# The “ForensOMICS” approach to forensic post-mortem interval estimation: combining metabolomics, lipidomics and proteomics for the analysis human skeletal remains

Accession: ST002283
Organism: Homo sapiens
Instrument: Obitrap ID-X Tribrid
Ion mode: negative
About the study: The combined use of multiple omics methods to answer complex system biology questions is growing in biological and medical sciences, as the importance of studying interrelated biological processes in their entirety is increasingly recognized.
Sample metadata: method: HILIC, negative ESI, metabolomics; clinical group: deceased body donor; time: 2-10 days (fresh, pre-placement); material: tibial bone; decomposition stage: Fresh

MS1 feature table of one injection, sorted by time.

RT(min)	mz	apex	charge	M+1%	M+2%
8.30	1054.726	4.2e4	-	-	-
8.30	962.745	4.0e4	-	-	-
8.30	700.443	3.9e4	-	-	-
8.31	769.609	9.6e4	-	-	-
8.31	793.595	8.2e4	-	-	-
8.31	780.564	6.7e4	-	-	-
8.31	824.628	4.5e4	-	-	-
8.31	483.326	3.9e4	-	-	-
8.32	907.647	1.6e5	-	-	-
8.32	881.633	1.5e5	-	-	-
8.32	845.628	1.3e5	-	-	-
8.32	823.589	1.2e5	1	77	-
8.32	1073.745	1.1e5	-	-	-
8.32	757.676	1.0e5	-	-	-
8.32	904.654	9.7e4	-	-	-
8.32	795.633	7.8e4	1	63	-
8.32	974.680	6.1e4	-	-	-
8.32	1128.722	5.5e4	-	-	-
8.32	921.586	4.5e4	-	-	-
8.33	848.628	9.6e4	-	-	-
8.33	827.638	6.7e4	-	-	-
8.33	935.718	6.3e4	-	-	-
8.34	789.553	1.0e5	-	-	-
8.34	931.647	7.7e4	-	-	-
8.34	954.732	7.1e4	-	-	-
8.34	885.613	4.2e4	-	-	-
8.35	1121.895	2.2e5	-	-	-
8.35	732.438	1.6e5	-	-	-
8.35	852.656	1.5e5	1	54	-
8.35	891.691	9.0e4	-	-	-
8.35	1088.759	8.9e4	1	78	-
8.35	753.546	8.6e4	-	-	-
8.35	884.650	8.5e4	-	-	-
8.35	985.613	6.4e4	-	-	-
8.35	874.644	6.3e4	-	-	-
8.36	764.578	2.4e5	-	-	-
8.36	849.605	1.3e5	-	-	-
8.36	1193.936	1.0e5	1	78	-
8.36	600.374	7.2e4	-	-	-
8.36	913.607	6.7e4	-	-	-
8.36	788.609	6.4e4	-	-	-
8.36	997.770	6.1e4	-	-	-
8.36	1079.711	5.3e4	-	-	-
8.37	929.673	7.7e4	1	68	-
8.37	1040.740	6.7e4	-	-	-
8.37	965.611	6.7e4	-	-	-
8.37	846.631	6.6e4	-	-	-
8.37	794.613	6.5e4	-	-	-
8.37	959.599	5.8e4	-	-	-
8.37	887.594	4.9e4	-	-	-
8.37	1183.950	4.5e4	-	-	-
8.38	953.727	1.1e5	-	-	-
8.38	819.610	7.5e4	-	-	-
8.38	1127.715	6.7e4	-	-	-
8.38	867.548	5.5e4	-	-	-
8.38	873.566	4.8e4	-	-	-
8.38	885.658	4.5e4	-	-	-
8.39	807.585	4.4e4	-	-	-
8.39	773.566	4.2e4	-	-	-
8.40	898.631	2.1e5	-	-	-
8.40	759.575	7.6e4	-	-	-
8.40	655.495	6.2e4	-	-	-
8.40	1085.746	5.2e4	-	-	-
8.40	861.607	5.1e4	-	-	-
8.40	1026.746	4.6e4	-	-	-
8.40	536.197	4.4e4	-	-	-
8.40	1080.721	4.3e4	-	-	-
8.41	868.653	1.5e5	-	-	-
8.41	882.633	1.3e5	-	-	-
8.41	769.615	1.2e5	-	-	-
8.41	1058.754	6.3e4	-	-	-
8.41	962.554	5.8e4	-	-	-
8.41	1003.780	5.1e4	-	-	-
8.42	919.714	1.2e5	-	-	-
8.42	967.568	9.6e4	-	-	-
8.42	948.662	7.7e4	-	-	-
8.42	813.608	7.4e4	1	48	-
8.42	763.352	3.9e4	-	-	-
8.43	801.582	1.5e5	-	-	-
8.43	1001.689	1.4e5	-	-	-
8.43	767.619	1.2e5	-	-	-
8.43	1063.739	1.0e5	-	-	-
8.43	1168.921	9.4e4	-	-	-
8.43	890.672	9.0e4	-	-	-
8.43	1040.730	7.5e4	-	-	-
8.43	682.512	6.2e4	-	-	-
8.44	598.540	1.6e5	1	43	-
8.44	961.551	1.2e5	-	-	-
8.44	744.553	9.2e4	1	44	-
8.44	864.659	9.0e4	-	-	-
8.44	757.674	8.0e4	-	-	-
8.44	895.644	7.4e4	-	-	-
8.44	848.583	6.3e4	-	-	-
8.44	1029.540	5.4e4	-	-	-
8.44	1075.833	5.1e4	-	-	-
8.44	755.545	4.9e4	-	-	-
8.44	978.691	1.3e5	-	-	-
8.44	832.451	4.3e4	-	-	-
8.45	568.529	1.2e5	1	36	-
8.45	926.600	1.2e5	-	-	-
8.46	757.560	1.3e5	1	42	-
8.46	681.508	1.1e5	-	-	-
8.46	795.934	1.0e5	1	51	-
8.46	783.384	9.7e4	-	-	-
8.46	869.631	7.0e4	-	-	-
8.46	1194.937	6.5e4	-	-	-
8.46	887.591	6.5e4	-	-	-
8.46	993.585	6.4e4	-	-	-
8.46	760.578	5.9e4	-	-	-
8.46	784.375	4.8e4	-	-	-
8.47	987.566	1.0e5	1	71	-
8.47	903.606	6.5e4	1	59	-
8.47	848.668	4.4e4	-	-	-
8.48	842.651	1.1e5	-	-	-
8.48	906.668	1.0e5	-	-	-
8.48	927.605	6.0e4	-	-	-
8.48	1053.812	4.7e4	-	-	-
8.48	380.271	4.2e4	-	-	-
8.48	779.567	4.0e4	-	-	-
8.49	847.580	1.0e5	-	-	-
8.49	819.596	7.7e4	1	66	-
8.49	793.580	7.6e4	1	51	-
8.50	1011.707	1.7e5	-	-	-
8.50	841.651	1.2e5	-	-	-
8.50	862.641	1.2e5	-	-	-
8.50	884.651	9.0e4	1	55	-
8.50	1056.740	7.8e4	-	-	-
8.50	733.438	7.4e4	-	-	-
8.50	876.622	7.1e4	-	-	-
8.50	798.599	6.1e4	-	-	-
8.50	767.573	5.7e4	-	-	-
8.50	1081.718	5.4e4	-	-	-
8.50	754.549	5.3e4	-	-	-
8.51	1003.772	5.0e4	-	-	-
8.51	1101.696	4.4e4	-	-	-
8.53	745.588	1.7e5	-	-	-
8.53	741.565	1.3e5	-	-	-
8.53	888.655	9.5e4	-	-	-
8.53	1099.722	5.4e4	-	-	-
8.53	916.693	5.3e4	-	-	-
8.53	868.609	5.0e4	-	-	-
8.54	929.680	1.1e5	-	-	-
8.54	1039.736	1.1e5	-	-	-
8.54	1076.840	6.0e4	-	-	-
8.54	870.637	5.9e4	-	-	-
8.54	871.627	5.0e4	-	-	-
8.55	800.623	2.3e5	-	-	-
8.55	1024.735	2.1e5	-	-	-
8.55	801.625	1.9e5	-	-	-
8.55	883.645	1.3e5	-	-	-
8.55	1063.721	7.9e4	-	-	-
8.55	832.661	6.3e4	-	-	-
8.55	653.490	6.3e4	-	-	-
8.55	1053.719	5.6e4	-	-	-
8.55	1095.686	5.2e4	-	-	-
8.55	663.519	5.1e4	-	-	-
8.55	934.701	4.2e4	-	-	-
8.56	977.690	1.9e5	-	-	-
8.56	852.655	1.7e5	1	42	-
8.56	840.626	1.7e5	1	35	-
8.56	1055.735	1.3e5	-	-	-
8.56	1037.712	1.2e5	1	73	-
8.56	1012.711	1.1e5	-	-	-
8.56	564.532	8.9e4	1	46	-
8.56	905.667	8.2e4	-	-	-
8.56	881.670	6.9e4	-	-	-
8.56	890.671	5.7e4	-	-	-
8.57	649.550	1.5e5	1	42	-
8.57	931.682	1.2e5	1	60	-
8.57	707.525	8.2e4	1	65	-
8.57	794.613	7.6e4	-	-	-
8.57	704.545	4.6e4	-	-	-
8.57	891.729	4.2e4	1	78	-
8.58	599.327	4.7e4	-	-	-
8.58	811.568	4.6e4	-	-	-
8.59	912.682	2.2e5	-	-	-
8.59	861.643	8.8e4	-	-	-
8.59	887.666	5.5e4	-	-	-
8.59	925.652	5.4e4	1	67	-
8.59	864.694	5.4e4	-	-	-
8.60	875.683	2.1e5	1	48	-
8.60	953.685	1.8e5	-	-	-
8.60	820.631	6.2e4	-	-	-
8.60	928.675	4.9e4	-	-	-
8.60	755.545	4.2e4	-	-	-
8.60	1035.807	3.9e4	-	-	-
8.60	742.568	7.3e4	-	-	-
8.61	1018.718	1.9e5	-	-	-
8.61	719.577	6.4e4	-	-	-
8.61	1101.854	4.8e4	-	-	-
8.62	857.671	1.9e5	1	59	15
8.62	1051.757	1.1e5	-	-	-
8.62	911.639	9.0e4	-	-	-
8.62	797.611	7.5e4	-	-	-
8.62	846.614	4.3e4	-	-	-
8.63	749.591	1.4e5	-	-	-
8.63	759.612	1.3e5	1	45	-
8.63	826.639	1.0e5	1	69	-
8.63	871.625	4.7e4	-	-	-
8.64	853.638	1.6e5	1	51	-
